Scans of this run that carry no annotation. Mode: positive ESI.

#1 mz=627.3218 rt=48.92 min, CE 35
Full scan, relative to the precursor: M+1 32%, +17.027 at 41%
241.1446 ... 0.22
252.9898 ... 0.16
423.4150 ... 0.41
461.2399 ... 0.27
555.4855 ... 0.32
595.2766 ... 0.12
599.5344 ... 0.17
609.1804 ... 1.00

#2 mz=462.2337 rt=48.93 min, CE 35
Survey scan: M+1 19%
133.1084 ... 0.07
172.9521 ... 0.10
230.9462 ... 0.24
235.1089 ... 0.05
249.0279 ... 0.29
258.8773 ... 0.12
265.1673 ... 0.06
277.0201 ... 0.66
345.0419 ... 0.05
363.2052 ... 0.11
371.1061 ... 0.14
381.0367 ... 0.08
399.0617 ... 1.00
444.2318 ... 0.08

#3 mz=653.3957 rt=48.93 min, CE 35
271.0784 ... 1.00
272.0675 ... 0.77
273.0710 ... 0.69
434.0256 ... 0.04
435.2019 ... 0.06
477.0594 ... 0.07
519.1112 ... 0.18
520.2359 ... 0.33
521.1263 ... 0.96
566.3769 ... 0.04
567.0720 ... 0.09
609.1274 ... 0.03
617.7104 ... 0.15
618.4256 ... 0.04

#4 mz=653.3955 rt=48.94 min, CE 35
235.0636 ... 0.03
271.0818 ... 0.94
272.0647 ... 0.67
273.0127 ... 0.64
405.1870 ... 0.03
434.0068 ... 0.04
435.1013 ... 0.05
477.0253 ... 0.04
519.2248 ... 0.18
520.2520 ... 0.29
521.1959 ... 1.00
567.0064 ... 0.08
617.3040 ... 0.05
618.1682 ... 0.18

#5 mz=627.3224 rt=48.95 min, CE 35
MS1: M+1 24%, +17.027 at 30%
259.0384 ... 0.27
269.1673 ... 0.17
285.0914 ... 0.36
406.2774 ... 0.61
550.3132 ... 0.18
583.5510 ... 0.71
608.5599 ... 0.68
609.6595 ... 1.00
611.3720 ... 0.24

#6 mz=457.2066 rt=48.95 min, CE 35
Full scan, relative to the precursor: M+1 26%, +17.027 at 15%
190.9903 ... 0.16
209.0846 ... 0.40
282.1244 ... 0.09
305.2613 ... 0.28
317.0573 ... 0.13
343.1398 ... 0.08
353.2004 ... 0.11
395.1992 ... 0.13
413.0718 ... 0.12
421.1803 ... 0.28
428.2827 ... 0.10
429.2808 ... 0.08
439.2262 ... 1.00
442.3922 ... 0.10

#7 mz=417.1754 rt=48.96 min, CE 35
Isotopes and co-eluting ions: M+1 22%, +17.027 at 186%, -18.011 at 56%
252.2867 ... 0.38
286.0500 ... 0.56
309.3310 ... 0.38
313.0117 ... 0.50
345.8657 ... 0.31
347.3230 ... 0.45
364.3011 ... 0.52
378.2650 ... 0.74
380.3537 ... 0.86
387.2395 ... 0.34
388.2965 ... 1.00
399.2641 ... 0.54
400.1288 ... 0.36
401.3340 ... 0.36

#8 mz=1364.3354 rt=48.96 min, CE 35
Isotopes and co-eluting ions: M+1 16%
1345.5739 ... 1.00

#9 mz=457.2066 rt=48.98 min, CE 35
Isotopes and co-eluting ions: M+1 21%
234.9730 ... 0.09
294.9895 ... 0.13
305.0372 ... 0.14
339.0992 ... 0.06
353.1046 ... 0.09
373.1540 ... 0.10
375.3802 ... 0.06
395.4303 ... 0.09
413.2806 ... 0.49
421.1566 ... 0.15
425.3914 ... 0.10
429.2731 ... 0.09
439.2513 ... 1.00
457.2104 ... 0.07

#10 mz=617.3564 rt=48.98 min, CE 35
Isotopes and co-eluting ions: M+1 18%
278.9762 ... 0.28
322.9757 ... 0.40
405.4540 ... 0.32
411.0767 ... 0.35
437.2151 ... 0.33
447.3446 ... 0.52
455.0712 ... 0.41
462.5177 ... 0.92
463.5378 ... 0.29
471.5303 ... 0.23
516.9315 ... 0.23
572.2216 ... 0.30
575.2227 ... 0.53
599.6606 ... 1.00

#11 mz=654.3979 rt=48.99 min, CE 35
191.1107 ... 0.16
192.8495 ... 0.09
234.9788 ... 0.10
237.2498 ... 0.10
271.0201 ... 0.54
272.0296 ... 0.62
273.0710 ... 0.45
274.1356 ... 0.45
499.0459 ... 0.12
520.0319 ... 0.15
521.1854 ... 0.29
522.1910 ... 0.85
618.4977 ... 0.22
619.1845 ... 1.00

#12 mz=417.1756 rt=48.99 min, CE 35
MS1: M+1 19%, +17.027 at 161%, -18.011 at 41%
231.1591 ... 0.13
234.2169 ... 0.18
246.0326 ... 0.13
283.9169 ... 0.14
287.3558 ... 0.25
325.0332 ... 0.33
338.2992 ... 0.14
355.2859 ... 0.20
365.2502 ... 0.39
388.2238 ... 0.15
399.3760 ... 0.12
400.3343 ... 1.00
403.0054 ... 0.16
408.8919 ... 0.37

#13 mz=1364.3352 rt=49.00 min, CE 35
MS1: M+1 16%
551.3665 ... 1.00
1005.4131 ... 0.71
1319.8999 ... 0.54

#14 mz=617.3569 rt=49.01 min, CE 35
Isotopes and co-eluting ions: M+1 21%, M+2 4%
235.0729 ... 0.19
285.0056 ... 0.34
343.2612 ... 0.18
366.7413 ... 0.33
441.3106 ... 0.19
497.1407 ... 0.84
527.5001 ... 0.31
529.2135 ... 0.16
542.6804 ... 0.84
545.2248 ... 0.52
567.2262 ... 0.58
587.0723 ... 0.28
589.5319 ... 0.39
599.3586 ... 1.00

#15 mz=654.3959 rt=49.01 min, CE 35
235.0099 ... 0.07
271.0514 ... 0.65
272.1399 ... 0.89
273.1624 ... 0.44
274.1604 ... 0.44
322.8995 ... 0.10
406.2675 ... 0.08
477.9473 ... 0.07
520.1705 ... 0.25
521.1442 ... 0.28
522.1216 ... 1.00
567.2252 ... 0.09
568.0641 ... 0.10
619.0109 ... 0.45

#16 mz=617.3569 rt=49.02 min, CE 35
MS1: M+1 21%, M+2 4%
189.0690 ... 0.68
236.2343 ... 0.92
268.0278 ... 0.50
277.0301 ... 0.58
285.1585 ... 0.59
303.2632 ... 0.53
323.2054 ... 0.64
393.3135 ... 0.65
441.3799 ... 0.82
444.4603 ... 0.50
486.2546 ... 0.70
575.8928 ... 1.00
590.4175 ... 0.68
600.1408 ... 0.53

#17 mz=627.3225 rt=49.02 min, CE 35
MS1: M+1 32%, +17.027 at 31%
176.1887 ... 0.33
449.0884 ... 0.33
609.6651 ... 0.34
611.2094 ... 1.00

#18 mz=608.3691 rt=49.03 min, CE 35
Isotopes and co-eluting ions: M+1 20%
272.2472 ... 0.51
291.2194 ... 0.28
316.2697 ... 0.37
453.3487 ... 0.23
500.4278 ... 0.21
572.3660 ... 0.31
590.1423 ... 1.00
593.2959 ... 0.71

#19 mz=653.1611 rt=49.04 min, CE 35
191.0692 ... 0.12
234.9769 ... 0.19
271.0687 ... 0.34
272.1462 ... 0.30
273.1857 ... 0.09
278.9709 ... 0.16
323.0651 ... 0.09
367.0386 ... 0.12
411.0084 ... 0.10
519.0845 ... 0.09
520.1509 ... 0.31
521.2169 ... 0.11
616.3965 ... 0.10
617.0504 ... 1.00

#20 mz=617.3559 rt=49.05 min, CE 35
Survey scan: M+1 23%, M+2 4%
190.0303 ... 0.35
235.0869 ... 1.00
277.8440 ... 0.23
285.2575 ... 0.20
287.2219 ... 0.37
438.4203 ... 0.29
442.2963 ... 0.44
516.0556 ... 0.31
574.5959 ... 0.31
576.1229 ... 0.18
588.2723 ... 0.17
590.4883 ... 0.79
600.2087 ... 0.39
601.2900 ... 0.25

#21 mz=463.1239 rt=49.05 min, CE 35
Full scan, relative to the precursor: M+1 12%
301.0944 ... 1.00
333.2254 ... 0.03
445.1971 ... 0.02

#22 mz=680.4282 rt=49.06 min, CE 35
191.1913 ... 0.06
234.9781 ... 0.06
278.8712 ... 0.06
286.1246 ... 0.15
301.0793 ... 1.00
323.0169 ... 0.07
366.9828 ... 0.04
433.3167 ... 0.04
524.0325 ... 0.03
549.1548 ... 0.49
573.2356 ... 0.04
594.9794 ... 0.04
617.1008 ... 0.06
637.1436 ... 0.06

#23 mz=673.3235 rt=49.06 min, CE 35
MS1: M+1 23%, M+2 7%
209.1957 ... 0.07
287.1449 ... 0.03
353.2806 ... 0.05
403.2838 ... 0.05
489.2767 ... 0.03
497.0844 ... 0.03
537.3442 ... 1.00
538.1390 ... 0.10
569.4872 ... 0.03
583.3662 ... 0.04
629.7059 ... 0.14
645.4385 ... 0.03
655.4705 ... 0.23
656.4016 ... 0.05

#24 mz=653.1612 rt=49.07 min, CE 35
190.9683 ... 0.12
235.0547 ... 0.22
271.0361 ... 0.31
272.1505 ... 0.29
278.9608 ... 0.15
322.8646 ... 0.10
366.9877 ... 0.12
410.9763 ... 0.09
498.9783 ... 0.06
519.1543 ... 0.06
520.1523 ... 0.29
521.1441 ... 0.07
616.4097 ... 0.15
617.0264 ... 1.00

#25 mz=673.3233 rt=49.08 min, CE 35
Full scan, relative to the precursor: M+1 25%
232.1558 ... 0.06
293.0390 ... 0.09
421.0285 ... 0.05
441.1879 ... 0.08
445.2872 ... 0.05
493.4246 ... 0.08
537.4874 ... 1.00
538.3554 ... 0.10
556.2665 ... 0.06
567.3679 ... 0.06
587.2401 ... 0.20
629.3578 ... 0.26
654.5276 ... 0.05
655.5754 ... 0.40

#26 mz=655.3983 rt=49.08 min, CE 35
193.0346 ... 0.11
235.0671 ... 0.07
237.0294 ... 0.10
271.1607 ... 0.10
272.0244 ... 0.11
273.0543 ... 0.19
280.0233 ... 0.06
280.9802 ... 0.07
323.9274 ... 0.07
369.1636 ... 0.08
523.2532 ... 0.15
619.2957 ... 0.27
620.1600 ... 1.00
637.3254 ... 0.11

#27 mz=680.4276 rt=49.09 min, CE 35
234.8632 ... 0.02
286.0097 ... 0.08
301.0367 ... 1.00
433.0861 ... 0.04
463.1548 ... 0.06
505.0967 ... 0.03
530.9513 ... 0.03
549.2093 ... 0.54
595.0211 ... 0.06
617.0984 ... 0.05

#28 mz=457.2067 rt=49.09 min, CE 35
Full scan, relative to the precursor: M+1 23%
227.8240 ... 0.28
249.0618 ... 0.37
278.3338 ... 0.25
302.3497 ... 0.28
303.1245 ... 0.24
385.3071 ... 0.64
413.9146 ... 0.35
422.0463 ... 1.00
425.0775 ... 0.29
429.4284 ... 0.22
440.2766 ... 0.83
441.2968 ... 0.57
443.3001 ... 0.25
449.0712 ... 0.46

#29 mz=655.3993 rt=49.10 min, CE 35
193.1056 ... 0.07
235.0379 ... 0.07
236.1123 ... 0.10
237.0661 ... 0.10
271.1794 ... 0.06
272.0883 ... 0.10
273.0326 ... 0.14
279.9335 ... 0.08
281.1158 ... 0.08
522.8034 ... 0.13
618.1707 ... 0.07
619.4291 ... 0.43
620.0936 ... 1.00
637.1854 ... 0.13

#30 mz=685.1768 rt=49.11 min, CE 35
286.0154 ... 0.10
287.1391 ... 0.12
287.9828 ... 0.11
301.0549 ... 0.76
302.1080 ... 0.97
303.1033 ... 1.00
304.1473 ... 0.49
305.1821 ... 0.35
465.2673 ... 0.08
550.1948 ... 0.07
551.1867 ... 0.48
552.0778 ... 0.31
553.1943 ... 0.97
599.1074 ... 0.07

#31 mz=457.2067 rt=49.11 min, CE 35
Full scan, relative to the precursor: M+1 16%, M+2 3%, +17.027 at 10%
188.0756 ... 0.07
192.0715 ... 0.29
246.8478 ... 0.07
251.2023 ... 0.15
261.2188 ... 0.16
304.9224 ... 0.08
318.3198 ... 0.05
392.3892 ... 0.04
400.1145 ... 0.11
411.9782 ... 0.07
414.4795 ... 0.08
421.6672 ... 0.18
426.0763 ... 0.04
440.2644 ... 1.00

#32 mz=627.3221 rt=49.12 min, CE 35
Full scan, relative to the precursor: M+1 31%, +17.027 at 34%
419.4230 ... 0.62
449.2653 ... 0.32
587.5186 ... 0.85
598.4207 ... 0.78
610.1598 ... 1.00
611.1690 ... 0.45

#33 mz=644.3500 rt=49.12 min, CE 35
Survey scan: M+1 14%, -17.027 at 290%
296.8519 ... 0.32
334.2986 ... 0.35
339.0713 ... 0.20
358.2661 ... 0.41
380.9940 ... 0.39
433.0295 ... 0.36
436.2379 ... 0.83
460.3156 ... 0.41
462.2805 ... 0.25
479.1154 ... 0.25
582.2266 ... 0.32
600.4261 ... 0.20
612.1674 ... 0.59
626.2618 ... 1.00

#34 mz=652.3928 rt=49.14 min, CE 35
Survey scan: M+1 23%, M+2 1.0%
190.9460 ... 0.15
234.9362 ... 0.27
271.0180 ... 0.34
272.0361 ... 0.39
278.9780 ... 0.19
322.9729 ... 0.12
367.0515 ... 0.14
411.0675 ... 0.11
454.9838 ... 0.05
498.9706 ... 0.07
519.0073 ... 0.09
520.0999 ... 0.39
616.4666 ... 0.20
617.1369 ... 1.00

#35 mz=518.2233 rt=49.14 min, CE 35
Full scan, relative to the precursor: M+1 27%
199.0510 ... 0.76
207.0174 ... 0.57
214.0689 ... 0.79
270.8886 ... 0.86
286.1473 ... 0.49
296.2488 ... 0.49
344.1955 ... 0.43
349.3469 ... 0.86
409.4442 ... 0.34
415.6993 ... 0.38
455.3921 ... 0.80
490.3771 ... 0.81
500.1286 ... 0.83
501.3275 ... 1.00

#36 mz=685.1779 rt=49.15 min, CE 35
287.1249 ... 0.11
288.2933 ... 0.10
301.0510 ... 0.60
302.0978 ... 0.75
303.0931 ... 1.00
304.1570 ... 0.42
305.1019 ... 0.27
509.0882 ... 0.09
551.0712 ... 0.32
552.3289 ... 0.42
553.1868 ... 0.70
598.1481 ... 0.08
652.5482 ... 0.09
653.3029 ... 0.13

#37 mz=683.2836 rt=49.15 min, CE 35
285.9969 ... 0.10
287.0700 ... 0.09
288.1277 ... 0.06
301.0609 ... 1.00
302.0722 ... 0.72
303.1700 ... 0.71
463.9878 ... 0.05
465.1292 ... 0.08
507.1664 ... 0.05
549.2151 ... 0.15
550.3336 ... 0.31
551.1036 ... 0.81
597.0728 ... 0.11
651.3429 ... 0.05

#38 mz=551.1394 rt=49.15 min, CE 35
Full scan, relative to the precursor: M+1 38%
301.1342 ... 0.42
302.1935 ... 0.67
303.1892 ... 1.00
327.1567 ... 0.09
345.1301 ... 0.05
369.2645 ... 0.03
463.5113 ... 0.08
464.2911 ... 0.08
465.1038 ... 0.16
497.0658 ... 0.10
507.2461 ... 0.06
515.0317 ... 0.04
532.4849 ... 0.06
533.1245 ... 0.19

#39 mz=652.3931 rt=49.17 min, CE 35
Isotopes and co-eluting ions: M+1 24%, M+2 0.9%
191.1263 ... 0.17
235.0522 ... 0.25
271.0510 ... 0.38
272.0914 ... 0.33
279.0268 ... 0.18
322.9666 ... 0.10
366.9695 ... 0.13
410.9316 ... 0.11
455.0687 ... 0.05
499.0187 ... 0.07
519.0602 ... 0.08
520.2109 ... 0.33
616.3799 ... 0.14
617.0432 ... 1.00

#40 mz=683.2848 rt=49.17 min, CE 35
286.0738 ... 0.09
287.0580 ... 0.08
288.1482 ... 0.06
301.1389 ... 1.00
302.1592 ... 0.76
303.1088 ... 0.69
465.1849 ... 0.07
507.2376 ... 0.04
525.2113 ... 0.05
549.1346 ... 0.15
550.2943 ... 0.31
551.1948 ... 0.77
597.0224 ... 0.13
651.2292 ... 0.12

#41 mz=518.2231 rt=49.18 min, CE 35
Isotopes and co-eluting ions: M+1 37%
197.9211 ... 0.45
212.9793 ... 0.46
215.1135 ... 0.45
229.2197 ... 0.60
254.9213 ... 0.43
271.0769 ... 0.49
298.1376 ... 0.27
311.1406 ... 0.31
348.2737 ... 0.42
418.1667 ... 1.00
477.0733 ... 0.51
489.8973 ... 0.97
501.3333 ... 0.48

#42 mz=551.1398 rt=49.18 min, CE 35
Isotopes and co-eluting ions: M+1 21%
179.0396 ... 0.03
301.0666 ... 0.30
302.1944 ... 0.36
303.1323 ... 1.00
327.0281 ... 0.04
345.0244 ... 0.14
369.0909 ... 0.06
411.1656 ... 0.06
464.1558 ... 0.08
465.0957 ... 0.10
497.0369 ... 0.04
506.1498 ... 0.03
515.1135 ... 0.09
533.0093 ... 0.35

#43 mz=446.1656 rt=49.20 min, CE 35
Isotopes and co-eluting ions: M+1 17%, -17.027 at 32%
153.0104 ... 0.07
181.0629 ... 0.62
188.8706 ... 0.07
204.9562 ... 1.00
230.2633 ... 0.05
247.1536 ... 0.37
248.1006 ... 0.12
271.2100 ... 0.14
289.1566 ... 0.29
375.0672 ... 0.14
393.0259 ... 0.33
400.3539 ... 0.04
410.9186 ... 0.05
428.7233 ... 0.11

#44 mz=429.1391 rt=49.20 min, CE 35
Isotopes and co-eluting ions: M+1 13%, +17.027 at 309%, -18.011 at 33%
191.2229 ... 0.19
197.0021 ... 0.26
205.1198 ... 0.38
227.2276 ... 0.27
234.7757 ... 0.16
261.1935 ... 0.20
294.3120 ... 0.28
343.2053 ... 0.31
350.9968 ... 0.22
379.3293 ... 0.45
383.1526 ... 0.80
392.9011 ... 0.24
400.4011 ... 0.43
411.3666 ... 1.00

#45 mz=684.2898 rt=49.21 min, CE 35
286.0722 ... 0.08
287.1003 ... 0.09
301.0563 ... 0.79
302.0996 ... 1.00
303.1594 ... 0.64
304.2099 ... 0.39
525.1516 ... 0.10
526.2010 ... 0.17
550.1052 ... 0.22
551.2328 ... 0.39
552.1321 ... 0.93
598.1846 ... 0.11
651.2461 ... 0.12
652.1964 ... 0.62

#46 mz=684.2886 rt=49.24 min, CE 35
301.1711 ... 0.55
302.1440 ... 0.70
303.1374 ... 0.46
304.1328 ... 0.30
468.2520 ... 0.12
494.1903 ... 0.10
525.1837 ... 0.16
526.2635 ... 0.29
550.1486 ... 0.14
551.1540 ... 0.21
552.1371 ... 0.60
634.2614 ... 0.10
651.2584 ... 0.29
652.2103 ... 1.00

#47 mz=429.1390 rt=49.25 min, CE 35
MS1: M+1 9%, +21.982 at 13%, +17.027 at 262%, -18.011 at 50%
159.0706 ... 0.08
174.9303 ... 0.09
181.1476 ... 0.28
267.2079 ... 0.31
275.2781 ... 0.07
279.2867 ... 0.20
283.2423 ... 0.23
293.2271 ... 0.08
331.0838 ... 0.23
368.1736 ... 0.12
385.1630 ... 0.19
402.1503 ... 0.12
411.0413 ... 1.00
415.3116 ... 0.20

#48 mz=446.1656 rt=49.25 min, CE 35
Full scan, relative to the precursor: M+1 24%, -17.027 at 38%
181.0289 ... 0.56
182.0872 ... 0.50
205.0247 ... 0.97
206.0839 ... 0.90
247.0776 ... 0.42
248.0608 ... 0.71
289.1758 ... 0.24
290.0671 ... 0.91
376.1190 ... 0.25
393.0827 ... 0.21
394.0522 ... 1.00
412.0782 ... 0.15
429.2692 ... 0.23
429.9673 ... 0.18

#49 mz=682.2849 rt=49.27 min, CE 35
258.1750 ... 0.03
259.1453 ... 0.03
286.0023 ... 0.09
287.0646 ... 0.09
301.1407 ... 1.00
302.1353 ... 0.95
464.0117 ... 0.07
506.1193 ... 0.05
549.3259 ... 0.24
550.2254 ... 0.73
596.1357 ... 0.13
638.2115 ... 0.03
650.2480 ... 0.03
664.0508 ... 0.03

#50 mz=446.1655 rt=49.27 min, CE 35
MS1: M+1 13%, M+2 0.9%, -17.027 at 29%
181.0592 ... 0.69
182.0488 ... 0.59
188.9594 ... 0.11
204.9691 ... 0.79
205.9938 ... 1.00
247.2307 ... 0.47
248.0975 ... 0.85
249.0267 ... 0.12
272.0685 ... 0.20
289.0952 ... 0.21
290.2113 ... 0.77
375.9775 ... 0.31
393.9970 ... 0.89
429.9657 ... 0.27

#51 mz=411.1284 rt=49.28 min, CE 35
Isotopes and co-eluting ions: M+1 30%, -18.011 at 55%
231.0037 ... 0.04
261.0704 ... 1.00
289.0096 ... 0.05
303.3361 ... 0.04
314.9405 ... 0.04
324.9863 ... 0.04
341.1279 ... 0.08
347.4026 ... 0.04
369.1496 ... 0.08
383.2679 ... 0.04
391.4045 ... 0.05
392.3949 ... 0.07
393.3119 ... 0.14
396.1462 ... 0.07

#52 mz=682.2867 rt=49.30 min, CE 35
257.9965 ... 0.03
286.1109 ... 0.09
287.1141 ... 0.10
301.1667 ... 1.00
302.1046 ... 0.97
463.0286 ... 0.03
464.0525 ... 0.07
505.3174 ... 0.03
506.2283 ... 0.04
549.3006 ... 0.25
550.1242 ... 0.70
595.4924 ... 0.04
596.1417 ... 0.09
650.1902 ... 0.05

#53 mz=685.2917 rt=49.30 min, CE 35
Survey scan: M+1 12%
301.1103 ... 0.12
302.0694 ... 0.15
303.1056 ... 0.17
304.1534 ... 0.08
469.2560 ... 0.08
494.0081 ... 0.06
495.2319 ... 0.07
526.2307 ... 0.13
527.2736 ... 0.23
553.2020 ... 0.14
635.1774 ... 0.12
649.1975 ... 0.09
652.3912 ... 0.20
653.3299 ... 1.00

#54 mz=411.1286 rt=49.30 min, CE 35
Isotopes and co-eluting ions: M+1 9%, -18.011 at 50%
142.8800 ... 0.03
177.1866 ... 0.05
218.9788 ... 0.03
243.1298 ... 0.05
261.1324 ... 1.00
276.7366 ... 0.06
281.0882 ... 0.03
287.0913 ... 0.04
289.1512 ... 0.05
349.2307 ... 0.02
353.1436 ... 0.02
369.3060 ... 0.19
382.7420 ... 0.02
393.1738 ... 0.20

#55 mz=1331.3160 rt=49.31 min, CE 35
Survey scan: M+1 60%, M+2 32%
1331.7910 ... 1.00

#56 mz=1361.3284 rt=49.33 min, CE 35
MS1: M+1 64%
1257.9742 ... 1.00

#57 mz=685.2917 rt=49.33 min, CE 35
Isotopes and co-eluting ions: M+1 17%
301.1154 ... 0.07
302.0742 ... 0.09
303.1473 ... 0.12
468.2593 ... 0.09
469.3411 ... 0.09
495.1790 ... 0.08
525.2495 ... 0.08
526.3254 ... 0.25
527.2397 ... 0.17
553.2415 ... 0.08
635.2525 ... 0.09
649.2014 ... 0.08
652.1890 ... 0.44
653.2409 ... 1.00

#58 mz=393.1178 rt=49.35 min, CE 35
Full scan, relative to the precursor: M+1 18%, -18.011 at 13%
203.1572 ... 0.02
217.0718 ... 0.06
221.0290 ... 0.03
229.0586 ... 0.03
243.1458 ... 0.05
245.1322 ... 0.06
261.1637 ... 0.03
271.1474 ... 0.37
289.1810 ... 1.00
307.1343 ... 0.13
328.1103 ... 0.02
357.2337 ... 0.02
365.3067 ... 0.07
375.0105 ... 0.25

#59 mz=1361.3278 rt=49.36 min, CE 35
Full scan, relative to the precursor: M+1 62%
538.1100 ... 1.00

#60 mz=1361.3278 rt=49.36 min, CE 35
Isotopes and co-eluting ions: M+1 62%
1077.5103 ... 0.87
1344.2766 ... 1.00

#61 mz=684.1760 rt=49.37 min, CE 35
301.1551 ... 0.11
302.1323 ... 0.09
303.1136 ... 0.08
467.2063 ... 0.14
493.1722 ... 0.10
511.0602 ... 0.09
525.1594 ... 0.31
526.2109 ... 0.08
551.0874 ... 0.08
633.2341 ... 0.11
647.1511 ... 0.07
651.2391 ... 1.00
652.2811 ... 0.29
665.1404 ... 0.05

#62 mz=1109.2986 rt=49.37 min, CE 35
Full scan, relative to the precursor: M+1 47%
537.2855 ... 0.55
549.3671 ... 0.35
947.1575 ... 0.50
978.1565 ... 1.00
1091.6777 ... 0.32

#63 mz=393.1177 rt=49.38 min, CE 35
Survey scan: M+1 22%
209.0687 ... 0.04
217.2048 ... 0.03
232.9913 ... 0.06
243.1746 ... 0.09
247.0760 ... 0.06
261.0153 ... 0.04
271.1268 ... 0.29
289.1472 ... 1.00
307.1057 ... 0.07
339.3839 ... 0.05
365.1031 ... 0.10
375.1796 ... 0.24
375.8227 ... 0.04
378.2440 ... 0.04

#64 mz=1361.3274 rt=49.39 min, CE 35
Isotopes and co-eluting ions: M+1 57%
550.0709 ... 0.69
576.4254 ... 1.00
681.2153 ... 0.28
902.4113 ... 0.65
1298.7108 ... 0.75
1313.6780 ... 0.38
1330.5752 ... 0.54
1332.1406 ... 0.82
1344.6621 ... 0.22

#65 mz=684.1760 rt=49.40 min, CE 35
301.1025 ... 0.07
302.1427 ... 0.06
303.1011 ... 0.05
403.2289 ... 0.05
467.2323 ... 0.13
493.2206 ... 0.10
511.0583 ... 0.08
525.1260 ... 0.30
526.1338 ... 0.08
607.1705 ... 0.05
633.1997 ... 0.12
647.2209 ... 0.08
651.2512 ... 1.00
652.2175 ... 0.27

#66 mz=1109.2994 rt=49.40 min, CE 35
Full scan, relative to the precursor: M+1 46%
619.1060 ... 0.84
917.1497 ... 0.34
1091.2648 ... 1.00

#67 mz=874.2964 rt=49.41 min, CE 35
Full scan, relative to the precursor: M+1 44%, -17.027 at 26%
259.1232 ... 0.40
369.3148 ... 0.32
544.3928 ... 0.16
554.7660 ... 0.16
662.0933 ... 0.27
712.4974 ... 0.72
726.5496 ... 0.70
760.6376 ... 0.26
786.4273 ... 0.31
808.3666 ... 0.17
826.1039 ... 0.28
838.0148 ... 0.20
856.2115 ... 0.43
862.2956 ... 1.00

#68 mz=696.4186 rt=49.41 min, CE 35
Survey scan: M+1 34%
234.9466 ... 0.16
277.0842 ... 0.02
278.9694 ... 0.13
321.2773 ... 0.02
322.9518 ... 0.10
366.9193 ... 0.11
411.0585 ... 0.07
454.6693 ... 0.03
455.2834 ... 0.04
498.5282 ... 0.03
499.1714 ... 0.03
543.0123 ... 0.05
618.9160 ... 0.03
660.9526 ... 1.00

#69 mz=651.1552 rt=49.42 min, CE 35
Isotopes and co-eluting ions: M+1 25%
271.0483 ... 1.00
403.1433 ... 0.03
433.0605 ... 0.04
467.3017 ... 0.02
475.0498 ... 0.04
519.0290 ... 0.61
564.9725 ... 0.05

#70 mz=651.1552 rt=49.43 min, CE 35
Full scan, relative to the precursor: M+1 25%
271.0620 ... 1.00
272.0539 ... 0.75
403.1251 ... 0.03
433.0528 ... 0.05
434.1674 ... 0.05
467.3092 ... 0.02
475.0751 ... 0.02
476.0938 ... 0.04
519.0684 ... 0.37
520.1426 ... 0.69
565.0233 ... 0.03
566.0319 ... 0.07
634.0916 ... 0.02

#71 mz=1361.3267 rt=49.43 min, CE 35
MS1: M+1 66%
775.0947 ... 1.00
789.3444 ... 0.56
1186.4238 ... 0.27
1318.4629 ... 0.76

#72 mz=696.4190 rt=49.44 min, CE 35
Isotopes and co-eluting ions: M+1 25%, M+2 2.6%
235.0689 ... 0.23
278.8714 ... 0.24
322.9210 ... 0.14
366.8314 ... 0.17
411.1130 ... 0.14
453.2517 ... 0.03
454.7571 ... 0.04
497.2164 ... 0.05
499.0322 ... 0.03
534.3912 ... 0.02
542.8995 ... 0.07
617.8566 ... 0.02
660.4868 ... 0.19
661.1184 ... 1.00

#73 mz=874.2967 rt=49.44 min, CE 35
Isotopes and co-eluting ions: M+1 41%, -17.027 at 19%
322.7386 ... 0.32
354.3684 ... 0.14
419.1644 ... 0.29
517.5253 ... 0.18
518.3071 ... 0.79
536.3409 ... 0.42
710.2322 ... 0.90
711.3019 ... 0.24
712.5480 ... 0.42
820.0790 ... 0.44
830.3812 ... 0.18
847.0895 ... 0.37
856.3889 ... 0.91
864.6423 ... 1.00

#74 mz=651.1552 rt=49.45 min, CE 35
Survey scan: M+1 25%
271.0758 ... 1.00
433.0464 ... 0.05
475.2338 ... 0.03
519.0947 ... 0.59
565.0939 ... 0.05

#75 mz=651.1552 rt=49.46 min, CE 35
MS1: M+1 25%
271.1646 ... 1.00
272.0681 ... 0.65
404.1902 ... 0.02
433.0513 ... 0.03
434.1487 ... 0.06
476.0775 ... 0.04
519.1116 ... 0.29
520.0745 ... 0.69
565.2740 ... 0.03
566.1436 ... 0.06

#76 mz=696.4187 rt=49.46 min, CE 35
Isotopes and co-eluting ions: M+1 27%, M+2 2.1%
234.9256 ... 0.27
236.0152 ... 0.06
278.9519 ... 0.18
317.1877 ... 0.20
323.0320 ... 0.13
324.0566 ... 0.06
367.0198 ... 0.16
367.9632 ... 0.06
411.1558 ... 0.10
455.0262 ... 0.09
498.9772 ... 0.07
543.0373 ... 0.10
661.0052 ... 1.00
662.0715 ... 0.86

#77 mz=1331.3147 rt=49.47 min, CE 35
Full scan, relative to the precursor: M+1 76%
559.5060 ... 0.19
895.1732 ... 1.00
1169.6819 ... 0.32

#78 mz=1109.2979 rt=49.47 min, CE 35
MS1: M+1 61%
628.4218 ... 0.84
798.2305 ... 1.00
824.3350 ... 0.91
862.2142 ... 0.94
979.1785 ... 0.72
1005.3512 ... 0.66
1023.3824 ... 0.71

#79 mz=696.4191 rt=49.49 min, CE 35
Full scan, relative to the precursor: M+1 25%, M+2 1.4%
234.9405 ... 0.27
236.0446 ... 0.09
278.9289 ... 0.20
280.1091 ... 0.07
317.2275 ... 0.22
323.2006 ... 0.09
367.1372 ... 0.11
367.9951 ... 0.08
410.9100 ... 0.06
456.0403 ... 0.06
544.0670 ... 0.09
661.0106 ... 0.63
662.1611 ... 1.00
679.2689 ... 0.05

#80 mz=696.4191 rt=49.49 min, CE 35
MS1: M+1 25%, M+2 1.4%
234.9482 ... 0.08
235.9981 ... 0.05
236.9116 ... 0.06
278.7882 ... 0.04
280.0190 ... 0.05
281.0284 ... 0.04
318.2144 ... 0.05
324.1915 ... 0.05
369.1069 ... 0.05
411.0037 ... 0.05
413.1815 ... 0.05
662.9029 ... 1.00
665.9697 ... 0.04
680.2313 ... 0.06

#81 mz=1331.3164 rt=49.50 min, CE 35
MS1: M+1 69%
1281.6993 ... 1.00
1288.5251 ... 0.89

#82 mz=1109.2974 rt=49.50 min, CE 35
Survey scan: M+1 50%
580.1256 ... 0.61
683.9713 ... 0.59
723.7133 ... 0.41
771.3136 ... 0.96
793.4865 ... 0.48
949.9119 ... 1.00
975.7662 ... 0.40
1020.4583 ... 0.45
1065.6174 ... 0.57

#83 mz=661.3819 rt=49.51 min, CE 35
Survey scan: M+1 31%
243.2928 ... 0.18
279.1232 ... 0.15
423.3251 ... 0.21
477.3633 ... 0.18
499.2607 ... 0.34
601.7000 ... 1.00
617.2643 ... 0.23
629.2076 ... 0.19
643.2294 ... 0.38
652.7411 ... 0.21

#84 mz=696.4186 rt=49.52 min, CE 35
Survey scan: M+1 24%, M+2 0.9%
234.9601 ... 0.12
236.0636 ... 0.13
237.0862 ... 0.09
279.0232 ... 0.12
280.0803 ... 0.07
281.0437 ... 0.12
322.7791 ... 0.08
324.0124 ... 0.06
411.2205 ... 0.07
413.0944 ... 0.08
456.0107 ... 0.06
620.8757 ... 0.08
662.4390 ... 0.40
663.1137 ... 1.00

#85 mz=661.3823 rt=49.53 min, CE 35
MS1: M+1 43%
235.1372 ... 0.15
276.7971 ... 0.22
323.0527 ... 0.30
375.2634 ... 0.58
450.9698 ... 0.11
483.2657 ... 0.30
495.1969 ... 0.28
501.1126 ... 0.47
513.2740 ... 0.12
523.3899 ... 0.23
590.0557 ... 0.14
629.4681 ... 1.00
633.6405 ... 0.25

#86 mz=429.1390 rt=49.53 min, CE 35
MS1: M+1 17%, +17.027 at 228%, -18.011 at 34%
165.1592 ... 0.42
241.8035 ... 0.22
249.0543 ... 0.47
268.0870 ... 0.21
295.2164 ... 0.29
367.4142 ... 0.23
370.0810 ... 0.48
371.7011 ... 0.36
377.4240 ... 0.23
385.1632 ... 0.79
403.2022 ... 1.00
411.9870 ... 0.63
415.0032 ... 0.28
416.4091 ... 0.33

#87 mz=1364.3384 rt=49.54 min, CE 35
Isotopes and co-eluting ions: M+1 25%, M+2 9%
1176.1849 ... 0.51
1212.5557 ... 0.51
1319.2227 ... 1.00
1345.3309 ... 0.69

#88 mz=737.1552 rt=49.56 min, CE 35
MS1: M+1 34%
271.1293 ... 1.00
282.9050 ... 0.02
475.0996 ... 0.03
489.1731 ... 0.08
519.2000 ... 0.55
651.1152 ... 0.15
693.1860 ... 0.05
705.1808 ... 0.03
718.2943 ... 0.03
719.1849 ... 0.03

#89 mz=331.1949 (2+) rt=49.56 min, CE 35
106.0072 ... 0.17
193.9327 ... 0.06
239.0074 ... 0.04
240.2657 ... 0.04
252.7761 ... 0.05
268.4622 ... 0.07
271.3921 ... 0.09
286.5002 ... 0.05
295.3666 ... 0.08
299.1920 ... 0.05
303.0788 ... 0.05
312.3609 ... 1.00
313.3280 ... 0.46
316.1375 ... 0.08

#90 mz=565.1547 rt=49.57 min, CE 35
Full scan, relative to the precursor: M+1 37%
191.0961 ... 0.05
271.1362 ... 1.00
307.2195 ... 0.04
311.2632 ... 0.04
313.2443 ... 0.03
317.1583 ... 0.22
392.1339 ... 0.03
411.2994 ... 0.04
433.1586 ... 0.42
433.9141 ... 0.03
452.2715 ... 0.04
488.5438 ... 0.04
529.0258 ... 0.26
547.4355 ... 0.12

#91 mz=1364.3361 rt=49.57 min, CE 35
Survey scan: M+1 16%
1171.2258 ... 0.56
1187.1963 ... 1.00

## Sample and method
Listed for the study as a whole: Petroselinum crispum, blank sample
MS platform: LTQ-FT (Thermo Fisher Scientific)
Sample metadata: treatment: greenhouse grown, 15N labeled; cultivar: Paramount; tissue: shoot; organism: Petroselinum crispum
Study: LC-MS analysis of parsley
